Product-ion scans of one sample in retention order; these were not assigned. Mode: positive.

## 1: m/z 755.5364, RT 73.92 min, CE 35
++++ (>70%): 736.7656. +++ (30-70%): 400.4911	489.4606	560.5145	591.1376	737.4456. ++ (10-30%): 488.2061	751.8072.

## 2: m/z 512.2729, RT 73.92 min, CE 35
++++ (>70%): 494.7570. ++ (10-30%): 367.1055	383.3127	397.3971	455.4803	489.8813	495.7884	498.5756.

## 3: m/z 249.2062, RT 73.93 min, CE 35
++++ (>70%): 172.9661. ++ (10-30%): 114.9700	116.8663	231.1677. + (<10%): 174.9160	203.1501.

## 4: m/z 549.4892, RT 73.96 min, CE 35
++++ (>70%): 311.3835	531.3794	532.2216. +++ (30-70%): 242.2321	310.3868	341.2895	423.3563	460.3401	487.9214	504.4611. ++ (10-30%): 221.0174	255.1481	276.7217	298.7759	474.1113	476.4675	500.2970	505.5731.

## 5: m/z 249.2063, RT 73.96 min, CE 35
++++ (>70%): 172.9953. +++ (30-70%): 114.8655. ++ (10-30%): 231.0568. + (<10%): 116.9812	174.8468	193.0019.

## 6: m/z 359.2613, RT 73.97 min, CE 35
++++ (>70%): 341.3280. ++ (10-30%): 251.1604. + (<10%): 296.2992	313.1755	317.3168	323.1354	350.9729.

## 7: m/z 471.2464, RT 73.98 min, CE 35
++++ (>70%): 431.1059. +++ (30-70%): 448.8356. ++ (10-30%): 218.0604	218.9452	430.1877	447.7894	453.5316. + (<10%): 326.2335	385.2888	396.3354	408.1043	415.4560	427.1947	432.2426	455.3719.

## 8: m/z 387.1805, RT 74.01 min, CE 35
++++ (>70%): 281.1274	369.3338. +++ (30-70%): 119.0146	126.9277	232.9569	263.1057	265.1866	368.3786. ++ (10-30%): 134.9494	137.0499	150.9167	245.0364	341.2810	344.3552. + (<10%): 261.0913	311.1998	327.2874	372.9534.

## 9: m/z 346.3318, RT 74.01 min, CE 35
++++ (>70%): 328.3829. ++ (10-30%): 122.0047	310.2393. + (<10%): 118.0397	275.3002.

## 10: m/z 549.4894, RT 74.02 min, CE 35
++++ (>70%): 531.2857. +++ (30-70%): 237.1610	239.2150	311.3380	503.5870	504.4592	537.8278. ++ (10-30%): 253.9171	310.2989	341.4142	431.0464	438.9274	489.2180	506.1954	507.7808	525.1519	527.0543	539.9144.

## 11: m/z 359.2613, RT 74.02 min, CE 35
++++ (>70%): 341.0555. + (<10%): 251.1341	323.2938.

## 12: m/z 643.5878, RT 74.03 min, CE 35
++++ (>70%): 457.0944	625.4966. +++ (30-70%): 429.0548	461.8317	562.1455	583.2302	594.8331	620.6590. ++ (10-30%): 345.2631	371.6671	387.3295	434.7043	539.7884	585.4489	607.3045	626.2238	636.0362.

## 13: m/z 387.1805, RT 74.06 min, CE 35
++++ (>70%): 281.0952	369.3457. +++ (30-70%): 118.9399	126.9928	135.1174	263.0020	368.3689. ++ (10-30%): 173.0407	196.9919	233.1700	265.1518	266.1868	324.4013	327.3159	340.6534	341.3571. + (<10%): 269.1926	351.3695.

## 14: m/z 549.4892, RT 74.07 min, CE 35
++++ (>70%): 531.0054. +++ (30-70%): 489.2186	503.2249. ++ (10-30%): 233.1830	283.7473	309.6902	313.1107	322.9412	369.2973	468.1150	490.0612	508.1155. + (<10%): 251.0685	275.9746	403.7379	491.4354	513.5835	525.5213.

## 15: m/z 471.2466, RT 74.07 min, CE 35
++++ (>70%): 431.1815. +++ (30-70%): 217.9547. ++ (10-30%): 176.8095	218.9641	287.1969	411.2565	429.3926	430.3138	448.9193	454.3096	463.1883. + (<10%): 271.3228	272.2120	366.3190	396.0211	399.2506	405.1387	425.2827.

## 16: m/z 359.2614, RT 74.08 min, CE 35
++++ (>70%): 341.3814. ++ (10-30%): 251.2993. + (<10%): 276.1184	313.3701	323.0999	350.3055.

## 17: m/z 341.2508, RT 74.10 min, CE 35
++++ (>70%): 323.3277.

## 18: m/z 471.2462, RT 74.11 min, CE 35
++++ (>70%): 430.1477. +++ (30-70%): 217.8824. ++ (10-30%): 176.8632	384.2526	429.3765	447.3755	448.0630. + (<10%): 261.7430	424.9614	443.3914	453.1799	462.2657.

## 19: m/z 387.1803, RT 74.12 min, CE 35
++++ (>70%): 263.0995	281.1116	368.4191	369.3541. +++ (30-70%): 119.0493	126.8539	135.0455	341.2888. ++ (10-30%): 145.1495	151.0941	233.0208	245.2245	265.2698	273.3051	311.3067	331.2357	345.3352	350.7108.

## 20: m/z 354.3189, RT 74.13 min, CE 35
++++ (>70%): 313.2917. +++ (30-70%): 331.1222. ++ (10-30%): 336.3556. + (<10%): 295.1789	308.1314.

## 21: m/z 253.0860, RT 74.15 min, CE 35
++++ (>70%): 150.9962. +++ (30-70%): 253.0846. ++ (10-30%): 238.1536. + (<10%): 128.9743	185.0927	197.1669	225.0781	235.0856.

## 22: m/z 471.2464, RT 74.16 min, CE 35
++++ (>70%): 430.0800. +++ (30-70%): 218.0347. ++ (10-30%): 447.8737. + (<10%): 176.9176	275.3074	453.4387.

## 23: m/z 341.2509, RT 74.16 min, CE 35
++++ (>70%): 323.2841. + (<10%): 120.8997.

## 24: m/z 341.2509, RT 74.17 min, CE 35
++++ (>70%): 325.2756. + (<10%): 307.3357	314.3823.

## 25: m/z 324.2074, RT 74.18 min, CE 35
++++ (>70%): 268.1213.

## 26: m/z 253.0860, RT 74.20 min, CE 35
++++ (>70%): 150.9429. ++ (10-30%): 128.9992	225.0431	238.1364. + (<10%): 185.0885	197.2187	235.1088.

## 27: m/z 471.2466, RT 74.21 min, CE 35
++++ (>70%): 430.0509. +++ (30-70%): 217.9715. ++ (10-30%): 447.2743	447.9608. + (<10%): 176.9204	257.8535	453.4223.

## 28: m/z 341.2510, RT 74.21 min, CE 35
++++ (>70%): 323.2466. + (<10%): 135.0542.

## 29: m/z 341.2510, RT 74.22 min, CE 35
++++ (>70%): 325.1948.

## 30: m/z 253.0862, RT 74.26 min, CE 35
++++ (>70%): 151.0240. ++ (10-30%): 238.1271. + (<10%): 128.9881	197.1383	225.1777	235.0429.

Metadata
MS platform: LTQ-FT (Thermo Fisher Scientific)
Sample: blank or medium control
Title: LC-MS analysis of parsley
Repository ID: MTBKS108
